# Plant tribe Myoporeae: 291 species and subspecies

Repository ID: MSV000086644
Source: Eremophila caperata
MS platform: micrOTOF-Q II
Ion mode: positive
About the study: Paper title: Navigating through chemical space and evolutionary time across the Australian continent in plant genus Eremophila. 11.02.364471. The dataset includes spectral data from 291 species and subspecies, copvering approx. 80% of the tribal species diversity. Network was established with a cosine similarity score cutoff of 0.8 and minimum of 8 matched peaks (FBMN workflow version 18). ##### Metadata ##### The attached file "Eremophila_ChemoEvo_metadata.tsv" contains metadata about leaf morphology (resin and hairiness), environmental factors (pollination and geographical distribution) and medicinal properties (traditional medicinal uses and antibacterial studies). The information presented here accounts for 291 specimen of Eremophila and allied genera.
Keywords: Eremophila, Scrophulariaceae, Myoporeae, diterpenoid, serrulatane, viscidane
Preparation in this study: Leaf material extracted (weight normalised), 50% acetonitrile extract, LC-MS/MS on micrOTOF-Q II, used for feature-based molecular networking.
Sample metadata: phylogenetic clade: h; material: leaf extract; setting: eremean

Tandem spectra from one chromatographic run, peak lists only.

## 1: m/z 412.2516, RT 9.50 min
[299.199 100, 175.113 31, 300.204 21, 173.095 13, 127.111 6, 161.096 6, 317.207 6, 171.076 5, 271.203 5, 159.079 5, 176.116 5, 269.194 5, 213.121 4, 149.115 4, 215.151 4, 281.217 4, 69.069 3, 71.053 3, 199.110 3, 163.126 3, 174.104 2, 386.961 2, 241.157 2, 271.145 2]

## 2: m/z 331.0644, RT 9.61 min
[298.045 100, 316.054 62, 270.051 42, 299.046 26, 257.112 23, 145.066 20, 69.068 17, 215.068 17, 159.082 16, 203.064 14, 189.049 13, 213.129 13, 185.056 12, 157.058 12, 171.076 12, 191.072 11, 157.102 10, 317.055 10, 243.107 10, 239.108 9, 313.172 8, 316.126 8, 81.070 8, 201.133 8, 315.045 8, 109.100 7, 240.147 7, 245.118 7]

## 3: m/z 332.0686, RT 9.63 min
[298.047 100, 316.063 51, 270.055 29, 159.078 13, 299.053 12, 257.120 9, 271.048 9, 317.073 8, 131.083 7, 213.131 7, 203.073 7, 225.123 7, 243.112 6, 313.173 6, 197.092 5, 272.062 5, 217.086 5, 185.102 5, 187.069 5, 299.197 5, 239.107 5, 255.168 5, 281.194 5, 239.140 4, 109.099 4, 285.214 4, 157.063 4, 189.059 4]

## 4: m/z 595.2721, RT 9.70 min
[271.131 100, 289.141 29, 272.136 17, 227.146 17, 191.071 11, 290.149 8, 541.262 8, 85.063 7, 559.268 7, 253.121 7, 577.278 5, 523.243 4, 215.069 4, 542.258 4, 243.125 3, 228.146 3, 192.072 3, 199.106 3, 159.081 3, 171.080 2, 578.388 2, 255.130 2, 271.236 2]

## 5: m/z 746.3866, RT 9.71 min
[331.189 100, 347.186 89, 348.192 22, 382.222 20, 289.141 20, 271.137 19, 332.191 15, 275.128 11, 329.172 9, 203.067 8, 313.184 7, 290.142 6, 383.226 6, 227.157 5, 201.057 5, 185.108 4, 349.175 4, 229.089 4, 239.137 4, 272.142 4, 253.121 4, 95.089 4, 215.068 4, 254.118 4, 171.080 4, 276.135 4, 285.229 3, 243.096 3]

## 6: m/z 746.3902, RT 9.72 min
[331.189 100, 347.186 77, 382.219 24, 332.193 20, 271.130 18, 289.139 17, 348.186 12, 257.122 8, 189.055 7, 203.072 7, 313.174 7, 227.140 7, 329.169 6, 382.298 6, 290.149 6, 81.068 5, 215.064 4, 383.216 4, 311.160 4, 275.122 4, 383.259 4, 253.118 3, 97.065 3, 171.075 3, 221.107 3, 330.170 3, 333.214 3, 159.081 3]

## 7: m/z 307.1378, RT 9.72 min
[215.070 100, 203.070 85, 271.130 62, 171.078 58, 229.086 55, 227.141 52, 185.096 48, 243.131 32, 253.123 31, 225.124 28, 159.080 26, 228.142 22, 173.090 21, 215.138 21, 172.082 17, 199.113 16, 201.060 16, 201.123 15, 186.107 14, 230.086 14, 157.060 14, 216.075 14, 147.073 12, 217.079 12, 211.075 11, 81.069 11, 272.130 11, 204.072 11]

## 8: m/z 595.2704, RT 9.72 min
[271.133 100, 289.145 35, 272.137 17, 227.145 17, 541.256 14, 191.065 13, 253.121 10, 577.293 9, 85.061 9, 542.260 7, 290.148 7, 203.070 6, 228.148 6, 559.271 6, 559.354 5, 173.101 4, 243.137 4, 229.085 4, 251.107 3, 275.148 3, 215.115 3, 171.066 3, 444.189 3, 81.075 3, 577.364 3, 203.193 3]

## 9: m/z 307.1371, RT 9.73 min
[215.069 100, 271.130 69, 203.067 69, 227.143 53, 229.086 52, 171.081 44, 185.094 35, 253.126 22, 243.137 21, 225.128 19, 201.053 19, 199.114 17, 198.101 15, 157.060 15, 173.092 13, 228.144 12, 217.087 12, 216.075 11, 172.081 10, 187.110 9, 191.070 9, 145.061 9, 209.130 9, 159.080 9, 230.083 8, 210.113 7, 272.132 7, 187.077 7]

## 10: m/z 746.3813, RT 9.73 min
[331.185 100, 347.183 61, 348.190 23, 289.139 16, 382.219 15, 332.194 15, 271.138 13, 329.178 11, 275.122 9, 257.115 7, 201.054 6, 203.062 6, 229.078 6, 243.100 6, 311.154 6, 383.226 5, 313.174 5, 254.132 5, 287.128 5, 189.047 5, 253.146 4, 261.106 4, 259.125 4, 191.062 4, 227.139 4, 349.195 4, 202.145 4, 291.143 3]

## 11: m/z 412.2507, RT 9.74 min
[299.197 100, 300.201 39, 175.111 35, 173.093 25, 271.208 13, 281.197 12, 317.210 9, 213.127 7, 269.190 7, 239.147 6, 171.078 6, 127.108 5, 176.109 5, 71.047 5, 197.089 5, 241.159 5, 187.117 4, 211.095 4, 270.183 4, 177.123 4, 215.131 4, 299.333 4, 177.086 4, 214.124 4, 197.129 4, 174.117 4, 229.152 4, 225.115 3]

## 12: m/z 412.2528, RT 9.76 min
[299.201 100, 175.110 31, 300.205 25, 173.096 11, 271.201 9, 317.210 7, 281.190 6, 127.114 6, 176.117 5, 159.078 5, 201.122 4, 215.147 4, 174.095 3, 225.128 3, 239.133 3, 161.095 3, 318.214 3, 200.119 2, 199.115 2, 269.215 2, 213.118 2, 123.115 2, 177.088 2]

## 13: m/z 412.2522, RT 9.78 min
[299.199 100, 175.112 32, 300.201 24, 173.097 13, 317.212 7, 161.090 6, 281.185 6, 159.081 6, 176.112 5, 271.207 5, 269.196 4, 201.124 4, 215.139 4, 239.135 3, 213.126 3, 174.103 3, 127.109 3, 301.201 3, 239.178 2, 85.060 2, 189.121 2, 147.078 2, 270.183 2]

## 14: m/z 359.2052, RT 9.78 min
[299.198 100, 173.094 81, 175.112 60, 145.064 27, 161.097 24, 215.140 17, 225.130 16, 159.078 16, 171.078 15, 69.068 15, 300.203 14, 199.106 13, 197.090 12, 183.116 11, 281.183 10, 239.153 10, 269.193 10, 213.127 9, 226.134 9, 300.249 9, 174.100 8, 271.207 8, 160.084 8, 200.114 8, 187.112 8, 282.187 8, 145.103 7, 188.105 7]

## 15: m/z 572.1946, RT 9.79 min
[267.085 100, 105.032 89, 253.088 79, 131.048 78, 249.074 63, 149.061 63, 121.063 27, 250.076 22, 254.086 22, 127.038 20, 268.086 18, 103.051 13, 123.039 12, 106.034 11, 145.052 9, 109.023 8, 271.097 8, 231.075 8, 85.028 8, 119.055 6, 397.130 6, 505.102 6, 280.946 5, 132.055 5, 150.067 5, 104.060 5, 145.022 5, 277.080 5]

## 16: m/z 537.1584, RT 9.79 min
[105.033 100, 249.073 48, 267.084 32, 131.049 20, 149.060 14, 127.039 13, 121.064 12, 123.044 10, 250.076 10, 145.049 9, 253.080 9, 103.055 8, 106.035 7, 268.085 7, 85.028 5, 97.027 5, 109.028 4, 253.121 4, 122.069 3, 231.063 3, 132.051 3, 93.070 3, 269.083 3, 95.045 2, 397.129 2]

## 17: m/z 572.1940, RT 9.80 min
[267.085 100, 131.049 71, 149.058 71, 249.077 62, 253.085 60, 105.035 41, 121.062 33, 123.042 22, 145.047 19, 268.088 17, 103.053 17, 250.068 14, 127.039 11, 254.092 10, 271.105 10, 132.050 10, 93.067 9, 295.072 8, 272.109 6, 82.036 5, 397.123 5, 398.137 5, 104.053 5, 173.057 5, 146.056 5, 106.038 5, 481.174 5, 109.029 4]

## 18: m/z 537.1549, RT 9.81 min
[105.033 100, 249.074 46, 267.086 32, 131.047 25, 121.064 19, 149.057 18, 123.043 17, 127.037 14, 97.027 14, 253.081 11, 109.026 10, 268.086 10, 106.037 9, 145.051 9, 103.054 6, 250.074 6, 81.031 4, 271.100 3, 85.030 3, 150.064 3, 69.034 3, 132.049 3, 295.104 3, 79.049 2, 122.068 2, 253.136 2, 91.052 2, 175.061 2]

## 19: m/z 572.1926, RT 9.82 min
[267.086 100, 105.033 70, 253.084 59, 249.075 58, 149.061 50, 131.051 35, 121.065 18, 127.039 13, 150.062 11, 103.061 11, 106.034 11, 268.083 11, 254.081 10, 254.117 9, 93.068 8, 123.037 8, 109.030 7, 145.049 7, 122.073 6, 231.069 6, 250.075 6, 132.063 6, 271.089 6, 251.087 6, 195.080 6, 519.183 5, 97.028 5, 171.051 4]

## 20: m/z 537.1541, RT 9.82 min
[105.032 100, 249.075 58, 267.084 57, 131.049 26, 149.058 23, 127.040 22, 121.065 17, 123.043 15, 250.075 15, 109.030 11, 103.055 8, 145.045 8, 85.028 7, 106.039 6, 253.100 6, 97.026 6, 99.042 6, 268.092 5, 93.069 4, 269.081 4, 77.039 4, 397.122 4, 81.032 3, 119.054 3, 150.070 3, 95.053 3, 430.495 3, 94.074 3]

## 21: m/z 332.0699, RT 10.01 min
[316.054 100, 298.045 69, 315.049 67, 273.038 33, 301.033 28, 281.048 20, 317.060 20, 297.038 19, 299.052 18, 270.050 10, 159.078 8, 213.127 7, 257.118 6, 227.135 5, 282.048 5, 199.110 5, 286.045 5, 221.079 5, 318.063 5, 313.174 5, 271.129 5, 274.045 4, 302.034 4, 255.138 4, 317.129 4, 145.062 4, 131.047 3, 173.098 3]

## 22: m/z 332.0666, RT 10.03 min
[316.055 100, 298.046 80, 315.050 74, 281.042 42, 273.038 40, 301.036 27, 297.036 26, 299.048 20, 317.057 19, 270.049 18, 159.076 13, 221.078 12, 271.127 9, 213.128 9, 302.038 9, 185.092 8, 274.041 8, 201.126 7, 300.052 6, 157.060 6, 215.080 6, 257.111 5, 286.046 5, 255.136 5, 239.107 5, 199.109 5, 173.058 5, 145.065 5]

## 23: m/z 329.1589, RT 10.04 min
[316.056 100, 298.045 82, 315.048 77, 273.036 40, 301.034 37, 281.047 32, 270.054 21, 159.081 20, 297.041 18, 225.126 15, 211.113 14, 267.174 13, 187.071 12, 213.126 12, 317.060 12, 145.064 11, 299.048 11, 171.078 11, 227.133 11, 257.115 10, 271.129 10, 255.138 9, 185.098 9, 199.105 9, 253.127 9, 221.089 9, 157.063 8, 201.125 8]

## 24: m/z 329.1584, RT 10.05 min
[316.054 100, 315.049 61, 298.040 54, 273.037 35, 281.042 28, 213.124 26, 301.034 25, 267.173 24, 253.122 23, 197.093 23, 211.111 22, 297.040 21, 199.108 21, 227.104 15, 159.079 15, 223.111 14, 225.120 13, 183.080 13, 270.053 13, 209.097 13, 157.063 13, 171.082 13, 145.061 12, 187.075 12, 237.125 12, 185.094 11, 189.085 10, 241.076 10]

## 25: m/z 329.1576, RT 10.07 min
[316.055 100, 315.051 63, 267.173 58, 225.124 57, 298.045 56, 223.110 44, 227.108 40, 211.113 39, 239.110 37, 273.040 33, 197.091 32, 253.121 31, 212.115 30, 171.081 29, 238.136 27, 213.123 26, 213.084 26, 281.043 26, 185.093 24, 269.113 23, 199.110 22, 195.080 22, 301.039 21, 210.097 21, 181.098 20, 187.072 18, 183.076 18, 209.096 18]

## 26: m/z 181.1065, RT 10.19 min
[107.084 100, 93.070 74, 135.115 66, 121.100 44, 79.052 29, 145.100 29, 105.068 26, 91.054 24, 95.086 22, 77.036 18, 163.112 18, 81.069 16, 69.068 14, 97.067 11, 117.068 11, 119.087 10, 139.077 10, 69.030 10, 121.068 10, 105.041 9, 164.104 8, 109.062 8, 111.081 8, 109.103 7, 111.054 7, 122.112 7, 125.057 6, 101.074 6]

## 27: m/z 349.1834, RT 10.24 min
[331.190 100, 313.177 81, 271.132 58, 269.189 57, 257.119 52, 255.132 44, 213.127 41, 199.108 30, 332.193 24, 227.141 18, 229.117 18, 295.165 18, 227.104 18, 272.139 17, 245.119 15, 185.092 14, 241.121 14, 314.177 12, 256.135 12, 201.125 11, 171.083 10, 231.096 10, 270.186 10, 213.087 10, 214.129 9, 239.176 9, 225.117 9, 270.118 8]

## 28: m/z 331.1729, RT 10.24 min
[257.114 100, 271.132 85, 213.124 83, 227.102 42, 269.187 41, 255.138 41, 185.094 40, 159.079 34, 227.142 33, 199.117 32, 229.122 31, 215.137 30, 201.125 30, 171.079 26, 69.069 24, 313.180 24, 145.065 22, 243.101 22, 157.064 18, 258.121 18, 211.105 17, 272.136 16, 161.097 15, 187.110 15, 241.124 15, 173.091 14, 242.129 14, 187.072 14]

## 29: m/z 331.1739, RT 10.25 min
[271.131 100, 257.116 96, 213.128 94, 199.111 76, 255.135 75, 185.095 70, 227.139 70, 171.079 55, 201.126 46, 227.112 46, 187.106 45, 173.096 44, 269.190 43, 157.062 40, 145.062 38, 245.120 31, 229.124 30, 226.129 29, 313.177 27, 159.078 27, 215.140 26, 258.119 25, 256.138 24, 272.138 24, 231.095 23, 270.198 22, 243.111 22, 215.104 20]

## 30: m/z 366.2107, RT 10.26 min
[331.189 100, 349.202 50, 313.178 44, 271.130 32, 332.189 24, 257.118 21, 269.192 20, 255.137 19, 350.205 13, 314.192 11, 227.140 10, 241.121 10, 135.047 7, 213.130 7, 199.109 7, 258.115 7, 229.117 6, 245.120 5, 272.135 5, 333.201 5, 243.109 4, 231.097 4, 256.133 4, 253.118 4, 173.084 4, 295.171 4, 178.136 3, 215.147 3]
